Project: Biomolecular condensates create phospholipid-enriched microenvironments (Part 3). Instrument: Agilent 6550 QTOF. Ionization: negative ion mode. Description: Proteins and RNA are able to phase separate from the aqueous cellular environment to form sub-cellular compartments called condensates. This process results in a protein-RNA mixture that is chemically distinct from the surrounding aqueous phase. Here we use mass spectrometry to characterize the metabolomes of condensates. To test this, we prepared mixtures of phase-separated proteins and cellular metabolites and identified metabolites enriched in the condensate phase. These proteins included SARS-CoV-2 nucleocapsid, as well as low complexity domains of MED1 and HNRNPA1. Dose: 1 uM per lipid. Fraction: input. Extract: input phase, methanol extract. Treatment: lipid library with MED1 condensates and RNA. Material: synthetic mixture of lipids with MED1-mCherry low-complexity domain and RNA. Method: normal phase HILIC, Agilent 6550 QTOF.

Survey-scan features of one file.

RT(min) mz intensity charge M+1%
17.58 625.970 6.2e3 - -
17.58 209.154 5.4e3 - -
17.58 300.928 5.2e3 - -
17.58 134.992 4.9e3 - -
17.58 371.868 4.7e3 - -
17.58 267.123 4.6e3 - -
17.58 511.166 4.4e3 - -
17.60 354.946 1.3e4 - -
17.60 368.963 9.3e3 - -
17.60 132.924 9.2e3 - -
17.60 129.092 6.8e3 - -
17.60 417.072 6.5e3 - -
17.60 373.062 6.4e3 - -
17.60 425.999 6.0e3 - -
17.60 211.097 5.7e3 - -
17.60 364.891 5.2e3 - -
17.60 199.009 4.8e3 - -
17.60 347.065 4.5e3 - -
17.60 575.128 4.4e3 - -
17.60 225.078 4.2e3 - -
17.61 227.040 6.9e3 - -
17.61 142.996 6.8e3 - -
17.61 365.236 4.8e3 - -
17.61 350.066 4.7e3 - -
17.61 653.404 4.5e3 - -
17.63 96.977 2.8e4 - -
17.63 391.907 8.4e3 - -
17.63 258.990 8.1e3 - -
17.63 358.993 5.9e3 - -
17.63 175.955 5.6e3 - -
17.63 151.076 4.9e3 - -
17.63 306.909 4.8e3 - -
17.63 42.001 4.7e3 - -
17.65 327.946 8.0e3 - -
17.65 254.909 5.2e3 - -
17.65 281.137 4.6e3 - -
17.66 415.109 7.9e3 - -
17.68 302.930 5.3e3 - -
17.68 197.959 4.6e3 - -
17.70 284.268 7.7e3 - -
17.71 326.993 6.9e3 - -
17.75 72.993 7.0e3 - -
17.75 376.987 5.1e3 - -
17.80 209.005 4.9e3 - -
17.83 255.963 5.6e3 - -
17.83 151.076 5.2e3 - -
17.85 603.037 7.0e3 - -
17.86 655.420 9.2e3 - -
17.86 142.995 7.3e3 - -
17.86 279.160 5.7e3 - -
17.88 427.015 5.8e3 - -
17.88 179.071 5.2e3 - -
17.89 390.036 1.7e4 - -
17.91 375.178 7.3e3 - -
17.91 522.951 6.1e3 - -
17.95 168.989 1.3e4 - -
17.95 190.999 1.0e4 - -
17.95 395.243 6.2e3 - -
17.96 44.997 1.9e4 - -
17.96 213.038 1.7e4 - -
17.96 277.027 7.6e3 - -
17.96 504.998 6.6e3 - -
17.96 225.023 6.3e3 - -
17.96 208.142 5.3e3 - -
17.98 521.035 1.8e4 - -
17.98 358.031 1.1e4 - -
17.99 469.028 2.6e4 - -
17.99 127.001 2.4e4 - -
17.99 181.009 1.9e4 - -
17.99 388.030 1.1e4 - -
17.99 258.989 1.0e4 - -
17.99 422.995 9.7e3 - -
17.99 83.011 8.1e3 - -
17.99 167.071 7.0e3 - -
17.99 255.963 6.6e3 - -
18.01 143.022 3.9e4 - -
18.01 171.018 6.5e3 - -
18.03 306.027 2.2e4 - -
18.03 182.985 6.9e3 - -
18.04 219.103 9.6e3 - -
18.04 142.996 7.5e3 - -
18.04 235.098 5.3e3 - -
18.06 439.032 4.0e4 1 18
18.06 61.018 1.8e4 - -
18.06 513.067 6.4e3 - -
18.06 233.981 5.8e3 - -
18.08 113.022 3.6e4 - -
18.08 500.915 5.9e3 - -
18.09 249.149 1.1e4 - -
18.09 252.133 8.5e3 - -
18.09 427.015 5.7e3 - -
18.11 195.025 1.2e4 - -
18.11 307.027 6.8e3 - -
18.13 431.065 1.2e4 - -
18.14 551.031 8.6e3 - -
18.16 244.984 1.8e4 - -
18.16 391.173 1.8e4 - -
18.16 358.946 1.7e4 - -
18.16 113.993 9.3e3 - -
18.16 379.252 4.9e3 - -
18.18 349.063 3.3e4 - -
18.18 225.143 1.2e4 - -
18.18 440.948 1.1e4 - -
18.19 336.050 2.1e4 - -
18.19 263.012 1.4e4 - -
18.19 340.926 6.2e3 - -
18.21 336.964 1.6e4 - -
18.21 418.967 8.1e3 - -
18.23 185.155 6.5e3 - -
18.24 179.071 5.5e3 - -
18.28 183.064 9.6e3 - -
18.29 340.995 1.5e4 - -
18.29 213.186 9.8e3 - -
18.31 195.139 8.9e3 - -
18.32 265.109 1.2e4 - -
18.34 120.976 8.8e3 - -
18.34 194.090 7.3e3 - -
18.34 194.940 5.3e3 - -
18.36 254.961 4.0e4 - -
18.36 241.109 1.8e4 - -
18.36 119.035 1.8e4 - -
18.36 151.076 5.6e3 - -
18.36 171.023 5.4e3 - -
18.36 213.113 4.4e3 - -
18.39 327.946 7.8e3 - -
18.39 252.096 5.3e3 - -
18.39 358.994 5.0e3 - -
18.39 337.050 4.5e3 - -
18.41 157.123 1.2e4 - -
18.41 143.108 8.6e3 - -
18.41 391.908 7.9e3 - -
18.43 369.192 6.2e3 - -
18.44 251.129 3.7e4 - -
18.44 42.999 1.7e4 - -
18.44 418.911 9.8e3 - -
18.46 269.139 2.2e4 - -
18.46 227.129 1.2e4 - -
18.46 315.930 9.1e3 - -
18.46 325.196 5.5e3 - -
18.46 300.968 5.4e3 - -
18.46 316.933 4.5e3 - -
18.47 157.001 2.0e4 - -
18.47 368.963 1.0e4 - -
18.47 195.066 9.9e3 - -
18.47 249.972 7.2e3 - -
18.47 211.974 6.3e3 - -
18.47 134.992 5.5e3 - -
18.47 164.986 4.4e3 - -
18.49 68.996 2.4e4 - -
18.49 129.056 1.5e4 - -
18.49 199.170 1.4e4 - -
18.49 199.133 1.0e4 - -
18.49 351.220 7.7e3 - -
18.49 142.996 7.3e3 - -
18.49 157.088 6.8e3 - -
18.49 1035.993 6.7e3 - -
18.49 324.920 6.2e3 - -
18.51 234.158 3.2e4 - -
18.51 313.931 3.1e4 - -
18.51 136.992 1.8e4 - -
18.51 396.930 1.6e4 - -
18.51 267.086 1.4e4 - -
18.51 171.102 1.3e4 - -
18.51 415.109 8.9e3 - -
18.51 129.019 7.3e3 - -
18.51 129.092 6.9e3 - -
18.51 254.909 5.9e3 - -
18.51 350.065 5.8e3 - -
18.51 178.994 5.1e3 - -
18.52 211.134 2.2e4 - -
18.52 240.132 1.0e4 - -
18.52 352.858 6.4e3 - -
18.52 209.002 4.7e3 - -
18.54 131.035 3.6e4 - -
18.54 235.953 2.5e4 - -
18.54 73.029 1.6e4 - -
18.54 354.945 1.5e4 - -
18.54 201.990 1.4e4 - -
18.54 183.033 8.0e3 - -
18.54 437.022 7.4e3 - -
18.54 430.835 7.1e3 - -
18.54 373.062 6.7e3 - -
18.54 360.046 6.3e3 - -
18.54 361.043 4.7e3 - -
18.56 314.928 3.0e4 - -
18.56 251.093 2.9e4 - -
18.56 545.117 7.9e3 - -
18.56 235.098 6.0e3 - -
18.56 482.158 4.7e3 - -
18.56 266.149 4.3e3 - -
18.57 276.969 3.5e4 - -
18.57 286.912 2.3e4 - -
18.57 241.109 2.1e4 - -
18.57 288.909 1.2e4 - -
18.57 268.978 8.9e3 - -
18.57 72.993 7.6e3 - -
18.59 234.922 2.1e4 - -
18.59 115.921 2.1e4 - -
18.59 269.248 1.4e4 - -
18.59 202.989 1.1e4 - -
18.59 364.891 7.0e3 - -
18.59 235.005 6.3e3 - -
18.59 250.149 6.2e3 - -
18.59 169.964 5.5e3 - -
18.61 275.165 2.0e4 - -
18.61 144.993 1.7e4 - -
18.61 130.945 1.6e4 - -
18.61 168.989 1.6e4 - -
18.61 367.212 1.4e4 - -
18.61 197.155 9.5e3 - -
18.61 326.993 8.3e3 - -
18.61 306.908 7.9e3 - -
18.61 143.072 7.7e3 - -
18.61 181.087 7.6e3 - -
18.61 277.969 5.0e3 - -
18.61 543.101 4.9e3 - -
18.61 300.928 4.9e3 - -
18.61 235.163 4.9e3 - -
18.61 281.248 4.8e3 - -
18.61 356.947 4.8e3 - -
18.62 497.151 3.8e4 1 33
18.62 246.994 2.5e4 - -
18.62 370.868 2.1e4 1 27
18.62 561.113 1.7e4 1 37
18.62 227.202 1.6e4 - -
18.62 481.155 1.3e4 - -
18.62 159.066 8.4e3 - -
18.62 272.993 6.2e3 - -
18.62 347.066 5.5e3 - -
18.62 42.001 5.1e3 - -
18.62 331.152 4.7e3 - -
18.64 242.148 2.3e4 - -
18.64 162.983 1.6e4 - -
18.64 137.992 1.4e4 - -
18.64 337.235 7.1e3 - -
18.64 213.113 5.2e3 - -
18.64 278.960 5.0e3 - -
18.64 235.133 4.9e3 - -
18.64 530.999 4.1e3 - -
18.66 277.181 4.0e4 1 23
18.66 359.046 2.7e4 - -
18.66 236.141 1.9e4 - -
18.66 194.989 1.4e4 - -
18.66 155.948 1.2e4 - -
18.66 980.016 1.1e4 - -
18.66 237.147 8.7e3 - -
18.66 312.900 8.5e3 - -
18.66 294.981 7.7e3 - -
18.66 326.030 7.4e3 - -
18.66 214.969 7.1e3 - -
18.66 211.097 6.0e3 - -
18.66 376.986 5.5e3 - -
18.67 116.928 3.4e4 - -
18.67 210.932 2.9e4 - -
18.67 281.103 2.0e4 - -
18.67 153.056 1.9e4 - -
18.67 95.980 1.5e4 - -
18.67 110.994 1.5e4 - -
18.67 170.083 1.4e4 - -
18.67 222.955 1.4e4 - -
18.67 257.139 1.2e4 - -
18.67 294.890 1.1e4 - -
18.67 265.180 9.0e3 - -
18.67 256.236 8.4e3 - -
18.67 272.885 7.7e3 - -
18.67 209.934 7.3e3 - -
18.67 302.993 7.2e3 - -
18.67 182.986 6.8e3 - -
18.67 75.009 6.7e3 - -
18.67 297.280 6.4e3 - -
18.67 194.939 5.9e3 - -
18.67 253.107 5.8e3 - -
18.67 308.997 5.7e3 - -
18.67 254.907 5.3e3 - -
18.67 192.992 5.1e3 - -
18.67 178.998 4.9e3 - -
18.67 511.166 4.8e3 - -
18.67 408.992 4.3e3 - -
18.69 127.076 3.2e4 - -
18.69 237.113 2.4e4 - -
18.69 253.144 2.3e4 - -
18.69 265.144 1.6e4 - -
18.69 199.098 1.5e4 - -
18.69 255.161 1.3e4 - -
18.69 118.993 9.7e3 - -
18.69 302.930 9.2e3 - -
18.69 137.027 7.9e3 - -
18.69 197.958 7.5e3 - -
18.69 499.151 6.6e3 - -
18.69 234.979 5.7e3 - -
18.69 508.054 5.6e3 - -
18.69 372.867 5.4e3 - -
18.69 281.173 5.1e3 - -
18.71 207.139 3.5e4 1 17
18.71 90.986 1.8e4 - -
18.71 109.997 1.3e4 - -
18.71 339.182 1.1e4 - -
18.71 130.994 9.0e3 - -
18.71 283.154 8.2e3 - -
18.71 417.072 8.1e3 - -
18.71 340.926 7.6e3 - -
18.71 139.996 7.0e3 - -
18.71 249.185 6.3e3 - -
18.71 263.165 6.2e3 - -
18.71 132.033 5.9e3 - -
18.71 474.849 5.4e3 - -
18.72 294.179 3.9e4 - -
18.72 453.998 3.0e4 1 29
18.72 260.956 1.5e4 - -
18.72 186.085 1.0e4 - -
18.72 197.081 7.6e3 - -
18.72 297.170 7.3e3 - -
18.72 279.159 7.3e3 - -
18.72 493.079 6.6e3 - -
18.74 247.170 1.2e4 - -
18.74 170.990 8.5e3 - -
18.74 414.885 7.9e3 - -
18.74 283.118 6.8e3 - -
18.75 1034.991 3.1e4 - -
18.75 325.168 1.7e4 - -
18.75 227.092 1.5e4 - -
18.75 468.014 1.4e4 - -
18.75 277.146 1.1e4 - -
18.77 293.891 1.3e4 - -
18.77 295.155 1.3e4 - -
18.77 306.962 1.1e4 - -
18.77 389.164 1.1e4 - -
18.77 257.925 1.0e4 - -
18.77 311.902 9.6e3 - -
18.79 231.175 1.2e4 - -
18.79 167.020 1.2e4 - -
18.80 304.115 1.5e4 - -
18.80 272.088 1.2e4 - -
18.82 307.191 2.9e4 - -
18.82 279.195 1.1e4 - -
18.84 346.000 2.2e4 - -
18.86 340.000 3.6e4 - -
18.86 156.003 3.0e4 - -
18.86 88.988 1.5e4 - -
18.86 220.991 1.4e4 - -
18.87 311.176 1.7e4 - -
18.90 307.154 1.8e4 - -
18.90 324.189 1.8e4 - -
18.92 419.174 1.8e4 - -
18.94 314.068 3.9e4 - -
19.04 261.073 2.5e4 - -
19.22 307.191 2.7e4 - -
19.66 288.950 3.1e4 - -
19.75 286.953 2.4e4 - -
19.85 286.953 2.5e4 - -
19.86 277.181 2.3e4 - -
20.23 369.060 3.5e4 - -
20.31 76.970 2.4e4 - -
20.61 473.034 3.1e4 - -
20.61 453.998 2.4e4 - -
21.10 356.006 2.9e4 - -
21.10 131.035 2.6e4 - -
21.12 491.045 2.5e4 - -
21.25 232.979 2.8e4 - -
21.35 294.179 2.2e4 - -
21.50 76.970 2.2e4 - -
21.52 491.045 2.1e4 - -
21.65 307.191 2.2e4 - -
21.70 288.950 2.1e4 - -
21.75 294.179 2.2e4 - -
21.77 123.012 2.3e4 - -
22.03 288.950 1.9e4 - -
22.23 168.965 1.9e4 - -
22.28 330.919 1.8e4 - -
22.54 293.891 2.5e4 - -
22.63 609.034 1.5e4 - -
22.66 211.134 1.4e4 - -
22.68 365.930 2.7e4 - -
22.73 288.950 1.5e4 - -
22.74 294.890 1.9e4 - -
22.74 427.382 1.4e4 - -
22.79 269.139 1.6e4 - -
22.81 665.834 2.6e4 - -
22.81 275.935 2.0e4 - -
22.81 769.808 1.4e4 - -
22.81 466.868 1.3e4 - -
22.81 375.900 1.3e4 - -
22.82 260.956 2.8e4 - -
22.82 311.902 1.9e4 - -
22.82 277.932 1.4e4 - -
22.84 691.830 4.0e4 - -
22.84 427.882 1.5e4 - -
22.86 168.965 1.8e4 - -
22.86 487.878 1.7e4 - -
22.87 248.938 1.8e4 - -
22.89 271.940 4.0e4 - -
22.89 543.850 3.7e4 - -
22.89 453.892 2.3e4 - -
22.89 366.927 1.9e4 - -
22.91 396.866 3.3e4 - -
22.91 666.831 3.2e4 - -
22.91 274.934 3.0e4 - -
22.91 499.894 2.5e4 - -
22.91 647.825 2.1e4 - -
22.91 770.806 1.6e4 - -
